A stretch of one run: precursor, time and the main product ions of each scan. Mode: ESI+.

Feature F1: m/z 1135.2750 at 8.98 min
1135.275[34]|1133.280[46]|835.660[5]|809.680[5]|776.584[5]
727.539[15]|726.557[40]|726.493[12]|726.435[7]|725.555[100]
725.442[12]|667.496[13]|666.488[38]|543.507[5]|542.485[8]
226.948[13]|200.952[6]|104.107[5]

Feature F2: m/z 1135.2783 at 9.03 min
1135.270[48]|1133.290[54]|861.545[9]|794.539[6]|727.552[6]
726.561[53]|725.559[100]|725.437[7]|725.398[6]|667.474[8]
666.490[18]|666.428[10]|556.862[8]|542.497[8]|498.900[5]
248.881[5]|226.953[15]|200.947[7]

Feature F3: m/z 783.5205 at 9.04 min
781.193[21]|726.486[9]|725.552[36]|667.471[27]|666.483[44]
543.520[12]|543.465[19]|542.498[37]|542.426[9]|226.955[18]
216.916[18]|200.947[10]|185.079[8]|184.075[100]|184.034[8]
146.981[26]|134.999[9]|134.980[7]

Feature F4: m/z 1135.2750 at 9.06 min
1135.278[79]|1133.273[80]|727.568[17]|726.566[59]|726.488[20]
725.557[100]|667.473[14]|666.479[40]|666.428[11]|543.509[7]
542.483[19]|430.926[7]|422.888[8]|394.862[7]|359.020[7]
352.894[7]|226.949[20]|135.001[10]

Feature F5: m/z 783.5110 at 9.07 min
781.186[16]|726.580[11]|725.560[40]|725.482[11]|723.499[11]
667.473[9]|666.476[58]|543.491[20]|542.487[50]|378.909[13]
310.915[11]|226.949[43]|218.919[11]|216.923[19]|200.955[19]
184.073[100]|158.967[16]|146.983[21]

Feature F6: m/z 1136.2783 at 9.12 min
1136.284[56]|1134.282[100]|1134.180[28]|1134.108[11]|1133.285[76]
1132.998[10]|727.571[20]|726.561[54]|725.555[93]|725.353[8]
667.485[13]|666.479[22]|420.869[8]|294.926[7]|270.981[12]
226.952[28]|216.923[8]|200.954[7]

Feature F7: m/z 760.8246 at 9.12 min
725.567[12]|666.476[20]|542.488[22]|525.311[6]|400.861[7]
352.886[19]|334.369[6]|328.893[6]|294.933[8]|270.972[7]
226.953[75]|218.925[11]|216.923[34]|216.878[6]|200.948[17]
184.072[100]|184.035[7]|158.956[11]

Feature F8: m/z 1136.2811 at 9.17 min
1136.288[73]|1134.272[93]|1134.130[16]|1133.283[84]|1133.184[23]
793.546[9]|728.762[7]|727.563[14]|726.543[37]|725.563[100]
668.500[14]|667.481[7]|666.484[41]|542.478[8]|362.926[9]
226.955[43]|200.945[11]|104.114[7]

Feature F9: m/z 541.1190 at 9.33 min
541.118[100]|301.057[1]|299.064[1]|200.954[2]|167.054[1]
135.004[1]

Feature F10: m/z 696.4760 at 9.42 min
563.507[2]|562.507[5]|561.501[33]|561.379[3]|560.500[100]
226.948[11]|218.917[4]|216.920[7]|200.957[5]|158.967[5]

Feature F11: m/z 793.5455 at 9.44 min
726.566[36]|725.533[42]|668.488[14]|667.486[37]|667.435[21]
666.482[100]|666.411[17]|617.520[15]|560.497[22]|543.493[43]
542.490[58]|226.947[35]|216.924[28]|200.949[32]|184.072[15]
158.962[23]|146.982[19]|135.005[15]

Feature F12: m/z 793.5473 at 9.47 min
726.570[23]|726.514[16]|725.565[45]|668.459[11]|667.493[32]
666.487[100]|617.519[61]|560.474[14]|543.493[29]|542.487[62]
270.980[10]|226.953[27]|216.924[28]|200.954[17]|184.076[19]
158.968[15]|146.983[34]|134.997[10]

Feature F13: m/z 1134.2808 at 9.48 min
1134.265[100]|795.630[8]|794.637[8]|727.577[9]|726.557[36]
725.568[70]|700.820[10]|666.481[10]|560.475[16]|556.871[9]
420.876[13]|362.933[14]|336.931[16]|239.103[9]|226.953[63]
216.922[25]|158.961[15]|134.979[10]

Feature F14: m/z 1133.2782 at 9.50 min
1133.277[100]|726.547[15]|725.557[38]|666.484[14]|560.509[9]
560.473[9]|430.909[14]|420.889[10]|362.925[15]|359.024[14]
356.074[8]|355.066[12]|336.904[9]|313.106[8]|299.059[16]
294.934[11]|239.093[19]|226.944[28]

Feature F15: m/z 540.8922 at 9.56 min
539.317[5]|522.526[5]|336.883[4]|284.302[4]|282.275[9]
270.980[9]|266.271[7]|265.258[12]|264.267[62]|264.227[8]
256.273[8]|252.270[8]|232.903[4]|226.955[5]|200.951[100]
200.900[4]|140.982[4]|135.002[27]

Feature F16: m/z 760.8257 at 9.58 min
430.910[7]|429.095[5]|420.892[6]|362.919[9]|355.066[6]
352.890[7]|301.056[4]|299.060[7]|294.942[9]|284.914[5]
226.952[100]|223.066[9]|218.921[18]|216.921[49]|200.948[7]
184.078[15]|184.057[5]|158.963[15]

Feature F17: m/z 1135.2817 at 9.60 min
1135.285[100]|1133.270[85]|726.552[14]|725.562[34]|666.479[9]
624.864[5]|430.916[5]|362.935[10]|356.072[5]|352.896[5]
294.944[5]|294.918[8]|270.978[7]|226.950[27]|226.905[6]
216.920[7]|200.947[6]|158.967[8]

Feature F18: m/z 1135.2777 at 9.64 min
1135.283[100]|1133.272[93]|1133.082[9]|794.541[4]|727.558[5]
726.550[13]|725.558[28]|666.475[7]|542.446[5]|430.905[11]
362.927[15]|360.019[5]|352.881[4]|270.958[7]|243.930[5]
226.950[38]|216.924[6]|200.948[9]

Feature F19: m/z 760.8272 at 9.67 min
422.949[5]|420.892[13]|410.814[6]|362.925[9]|354.890[8]
352.896[10]|352.823[5]|294.936[9]|284.907[5]|270.979[9]
244.981[5]|227.952[6]|226.950[100]|218.912[7]|216.920[72]
200.953[12]|184.071[18]|158.965[18]

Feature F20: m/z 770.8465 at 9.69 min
725.555[4]|504.879[4]|434.866[3]|430.913[6]|362.910[12]
359.857[3]|336.925[3]|329.143[3]|294.927[4]|281.905[3]
257.103[3]|243.945[4]|226.951[100]|226.870[3]|218.921[5]
216.919[10]|200.954[7]|158.966[21]

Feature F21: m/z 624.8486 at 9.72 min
623.034[26]|622.031[100]|621.949[12]|558.032[9]|558.005[8]
540.005[17]|477.996[9]|475.974[7]|455.992[4]|413.979[6]
393.975[9]|291.941[5]|226.950[48]|218.923[9]|216.922[38]
200.944[10]|158.964[20]|135.003[6]

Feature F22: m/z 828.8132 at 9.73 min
420.869[14]|362.921[20]|354.904[12]|354.864[8]|352.893[21]
352.850[6]|294.940[6]|286.910[5]|284.904[9]|270.975[7]
228.953[7]|227.958[7]|226.952[100]|218.920[26]|216.923[41]
200.952[12]|184.071[6]|158.962[16]

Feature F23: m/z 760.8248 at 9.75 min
420.884[11]|420.850[10]|404.913[8]|354.884[7]|353.892[6]
352.898[22]|336.927[6]|294.916[8]|286.898[5]|286.039[9]
227.955[7]|226.950[100]|218.919[10]|216.919[47]|200.957[16]
184.072[14]|158.959[17]|135.002[8]

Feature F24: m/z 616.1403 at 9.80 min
616.138[100]|420.992[6]|359.065[10]|358.067[16]|357.066[16]
356.063[7]|302.058[6]|301.053[11]|300.057[9]|299.063[7]
287.006[10]|286.009[6]|241.092[13]|240.094[7]|239.095[11]
169.053[5]|168.057[6]|167.057[10]

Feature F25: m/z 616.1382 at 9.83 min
616.130[100]|358.062[24]|357.060[25]|356.069[27]|355.063[13]
302.058[16]|301.054[27]|300.058[17]|299.060[11]|287.008[12]
286.016[14]|285.006[13]|241.085[13]|240.100[12]|239.096[18]
226.954[13]|216.920[12]|167.051[11]

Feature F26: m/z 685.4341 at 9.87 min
685.434[100]

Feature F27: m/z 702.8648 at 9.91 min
362.919[5]|227.954[4]|226.952[46]|185.078[4]|184.073[100]
158.965[12]|125.002[2]

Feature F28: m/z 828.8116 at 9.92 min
826.676[7]|825.660[12]|824.646[5]|420.887[15]|362.930[14]
352.898[24]|336.905[6]|320.945[5]|294.938[5]|284.902[6]
227.944[7]|226.950[100]|218.909[6]|216.917[37]|200.950[12]
167.092[5]|166.101[13]|158.964[24]

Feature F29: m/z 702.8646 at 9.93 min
430.925[3]|362.919[5]|294.940[5]|227.955[2]|226.951[70]
185.073[6]|184.073[100]|158.964[20]|124.998[4]

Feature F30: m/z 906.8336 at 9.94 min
841.652[6]|840.665[19]|776.619[3]|686.450[4]|566.900[4]
498.902[7]|431.934[3]|430.922[22]|430.853[5]|363.921[4]
362.924[23]|326.897[3]|294.940[10]|270.969[5]|226.950[100]
216.919[7]|158.960[5]|135.003[3]

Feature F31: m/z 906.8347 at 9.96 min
841.657[12]|840.661[39]|840.598[13]|566.874[7]|498.890[15]
437.872[7]|430.918[29]|404.905[8]|363.914[6]|362.928[46]
336.928[7]|294.934[16]|270.981[17]|226.951[100]|216.921[10]
200.950[9]|158.962[21]|135.002[7]

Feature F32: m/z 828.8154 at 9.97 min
826.654[9]|825.651[20]|824.682[10]|430.904[7]|422.890[9]
421.889[6]|420.888[7]|362.925[7]|354.896[8]|352.893[21]
264.271[7]|226.952[100]|218.914[10]|216.920[39]|216.891[10]
200.955[9]|158.965[13]|135.003[13]

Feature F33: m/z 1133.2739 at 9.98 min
1133.289[100]|726.562[12]|725.546[48]|725.463[11]|592.829[11]
430.908[30]|429.087[12]|422.859[10]|420.893[15]|362.917[18]
352.907[15]|294.941[12]|270.979[17]|239.100[13]|226.952[89]
226.911[11]|218.912[11]|158.966[14]

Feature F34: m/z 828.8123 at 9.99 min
825.685[9]|824.645[6]|488.859[7]|430.884[6]|420.885[24]
362.929[5]|354.897[10]|352.900[19]|294.946[9]|282.287[6]
264.270[15]|227.952[6]|226.953[100]|218.921[13]|216.925[29]
200.948[11]|184.077[6]|158.963[15]

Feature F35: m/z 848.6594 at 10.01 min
848.657[100]|666.369[2]|542.465[3]|498.897[2]|430.894[3]
362.926[3]|310.896[2]|270.976[6]|269.976[3]|244.987[4]
226.952[20]|226.918[3]|218.917[2]|216.923[16]|200.957[9]
158.961[4]|146.983[2]|135.003[3]

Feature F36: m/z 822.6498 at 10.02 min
822.648[100]|685.455[4]|646.628[4]|628.576[5]|560.516[4]
463.228[6]|362.915[6]|282.266[4]|264.267[11]|264.234[4]
264.194[5]|252.277[4]|226.950[25]|218.914[6]|216.924[8]
200.941[4]|158.962[5]|135.003[5]

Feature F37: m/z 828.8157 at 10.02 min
825.682[7]|824.668[13]|646.613[9]|488.857[7]|420.888[10]
352.903[19]|294.940[8]|282.282[11]|270.980[8]|266.281[8]
265.268[8]|264.269[50]|252.269[9]|226.953[100]|218.923[9]
216.922[32]|200.955[10]|158.966[20]

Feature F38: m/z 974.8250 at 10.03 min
849.682[13]|849.630[9]|848.673[23]|840.626[14]|566.891[8]
498.911[20]|431.882[9]|430.913[38]|363.924[7]|362.929[45]
294.935[9]|228.950[6]|226.953[100]|226.883[7]|218.928[8]
200.951[9]|158.965[20]|132.991[6]

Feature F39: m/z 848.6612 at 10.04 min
848.665[100]|782.558[1]|666.469[2]|498.912[1]|438.936[2]
436.799[1]|363.929[1]|336.925[2]|272.072[1]|270.976[2]
227.950[1]|226.952[18]|218.922[3]|216.924[3]|200.952[4]
176.061[3]|158.961[3]

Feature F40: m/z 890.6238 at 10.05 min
844.638[4]|825.653[4]|824.662[13]|824.563[5]|823.648[43]
822.644[100]|822.451[3]|725.553[4]|420.881[5]|379.922[3]
362.930[6]|270.959[4]|226.952[16]|218.922[5]|200.947[5]
165.016[3]|158.968[11]|135.008[6]

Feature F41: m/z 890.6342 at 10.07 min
825.652[5]|824.650[20]|824.575[6]|823.647[46]|823.543[10]
823.457[3]|822.646[100]|822.448[4]|362.930[5]|352.890[3]
270.901[3]|226.952[11]|226.928[4]|218.924[5]|216.926[6]
200.946[3]|158.959[5]|134.999[3]

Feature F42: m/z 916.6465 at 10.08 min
851.656[6]|850.655[18]|849.662[58]|849.526[9]|848.666[100]
725.554[6]|666.474[8]|556.881[5]|472.891[5]|440.954[5]
352.891[7]|270.967[7]|227.955[6]|226.950[20]|218.893[5]
216.919[12]|200.949[11]|175.034[5]

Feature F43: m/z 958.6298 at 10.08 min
825.655[6]|825.586[4]|824.639[19]|824.552[4]|823.636[69]
822.648[100]|822.484[4]|422.891[7]|420.840[3]|362.934[4]
270.983[7]|254.912[4]|226.953[15]|226.905[4]|216.918[11]
162.994[4]|158.975[5]|158.957[5]

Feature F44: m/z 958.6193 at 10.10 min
844.633[3]|826.625[3]|825.640[6]|824.647[20]|824.561[4]
823.642[48]|823.509[8]|822.643[100]|822.440[5]|672.833[3]
447.960[3]|420.877[4]|362.920[3]|264.269[3]|226.950[16]
216.917[3]|200.946[6]|158.965[4]

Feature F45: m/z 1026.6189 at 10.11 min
845.618[10]|844.609[21]|844.548[8]|825.650[6]|824.658[15]
823.640[55]|823.528[9]|822.642[100]|822.529[16]|822.472[9]
540.869[5]|506.290[6]|466.318[7]|420.862[8]|410.861[5]
352.908[6]|226.952[20]|158.967[13]

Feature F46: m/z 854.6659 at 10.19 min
854.674[100]|666.483[9]|420.892[9]|380.937[10]|379.920[11]
378.901[7]|353.142[7]|311.001[7]|310.913[7]|310.868[7]
244.981[14]|243.942[8]|226.948[38]|200.951[13]|176.064[6]
158.968[15]|158.939[6]|146.986[9]

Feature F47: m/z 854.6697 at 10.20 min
854.664[100]|852.689[6]|850.672[6]|850.623[5]|666.479[10]
502.338[6]|430.911[6]|362.930[6]|314.990[6]|311.012[9]
270.976[6]|244.973[8]|243.943[12]|226.948[42]|218.919[6]
200.947[12]|175.042[6]|158.958[8]

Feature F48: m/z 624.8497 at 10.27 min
623.030[17]|623.010[17]|622.030[100]|621.899[7]|621.850[5]
558.016[6]|539.996[19]|477.983[4]|475.974[4]|455.995[6]
415.976[5]|393.966[10]|226.951[44]|218.921[12]|216.922[17]
200.955[4]|160.954[4]|158.962[28]

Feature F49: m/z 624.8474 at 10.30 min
623.037[21]|622.027[100]|558.012[7]|557.983[4]|541.019[6]
540.000[16]|477.998[10]|477.927[8]|413.977[4]|311.941[4]
289.939[4]|227.953[5]|226.950[48]|218.919[7]|216.924[26]
200.946[6]|158.963[21]|135.005[5]

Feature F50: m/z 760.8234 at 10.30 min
625.500[5]|488.865[5]|430.912[5]|422.889[8]|420.884[11]
420.834[5]|362.929[8]|362.897[5]|352.889[10]|270.977[6]
226.954[100]|218.922[19]|218.875[5]|216.924[35]|216.899[11]
200.953[9]|158.959[16]|135.001[8]

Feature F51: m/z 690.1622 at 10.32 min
690.165[100]|625.514[5]|618.510[5]|430.083[5]|362.031[8]
361.024[12]|360.028[6]|359.025[5]|352.898[5]|299.068[5]
241.090[7]|240.091[5]|239.094[8]|226.951[29]|226.045[5]
216.920[12]|167.056[7]|158.964[8]

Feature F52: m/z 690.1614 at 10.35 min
690.160[100]|625.515[12]|432.084[6]|362.023[10]|361.028[8]
360.023[14]|357.054[6]|241.095[6]|239.092[7]|227.039[6]
226.952[54]|226.914[5]|226.038[7]|225.045[6]|216.926[33]
200.955[5]|168.056[5]|158.965[9]

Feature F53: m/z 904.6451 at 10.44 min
858.636[3]|839.667[5]|838.664[14]|837.661[55]|836.663[100]
836.500[4]|836.445[3]|617.515[3]|498.890[6]|431.899[4]
430.910[13]|362.923[26]|294.938[6]|227.953[5]|226.951[61]
216.925[4]|158.961[3]|134.987[4]

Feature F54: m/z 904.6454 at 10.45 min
858.628[3]|839.693[3]|839.656[4]|838.643[14]|838.543[2]
837.659[55]|837.396[2]|836.658[100]|836.495[6]|498.897[6]
430.908[12]|362.924[17]|362.877[4]|294.935[8]|270.981[2]
226.951[38]|216.927[5]|158.962[5]

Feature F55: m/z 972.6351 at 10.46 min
858.655[4]|858.604[3]|838.665[20]|837.660[62]|836.661[100]
836.498[3]|836.425[2]|566.891[5]|498.901[7]|430.915[20]
363.931[4]|362.923[19]|294.926[3]|226.950[38]|226.907[4]
216.917[4]|200.946[6]|158.966[5]

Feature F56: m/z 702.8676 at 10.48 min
362.923[8]|294.928[5]|227.956[3]|226.950[90]|185.072[6]
184.074[100]|158.963[21]

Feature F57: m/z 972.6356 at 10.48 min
839.691[3]|838.669[18]|838.575[3]|837.664[48]|837.034[2]
836.663[100]|566.859[2]|498.901[8]|462.867[2]|431.917[3]
430.917[16]|362.924[13]|362.844[2]|294.935[10]|226.950[44]
218.917[2]|200.917[3]|158.963[4]

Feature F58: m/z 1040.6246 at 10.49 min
860.635[6]|859.588[6]|858.640[14]|838.668[22]|837.651[64]
836.658[100]|836.510[7]|702.855[9]|634.884[8]|566.886[9]
506.281[6]|498.890[14]|430.915[37]|362.925[28]|294.940[12]
226.951[35]|226.910[6]|216.913[5]

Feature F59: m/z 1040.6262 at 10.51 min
859.647[11]|858.644[18]|838.647[14]|837.666[55]|837.556[9]
837.511[5]|836.658[100]|836.537[6]|836.450[4]|634.877[7]
566.900[9]|566.850[5]|498.908[14]|430.909[31]|362.922[14]
294.920[5]|270.968[5]|226.952[50]

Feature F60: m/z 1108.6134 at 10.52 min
859.652[19]|858.667[19]|858.608[22]|839.692[9]|838.684[14]
837.673[36]|837.588[18]|836.663[100]|836.565[17]|634.883[15]
566.889[15]|498.889[14]|430.914[36]|362.922[27]|294.936[11]
270.981[8]|226.952[27]|158.970[8]

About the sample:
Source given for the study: animalia
Instrument: maXis
Preparation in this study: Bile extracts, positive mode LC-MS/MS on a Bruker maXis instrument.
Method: positive mode LC-MS/MS, maXis
Material: bile
Project: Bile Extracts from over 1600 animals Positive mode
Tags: Bile Acids, Animals, Bile Salts
MassIVE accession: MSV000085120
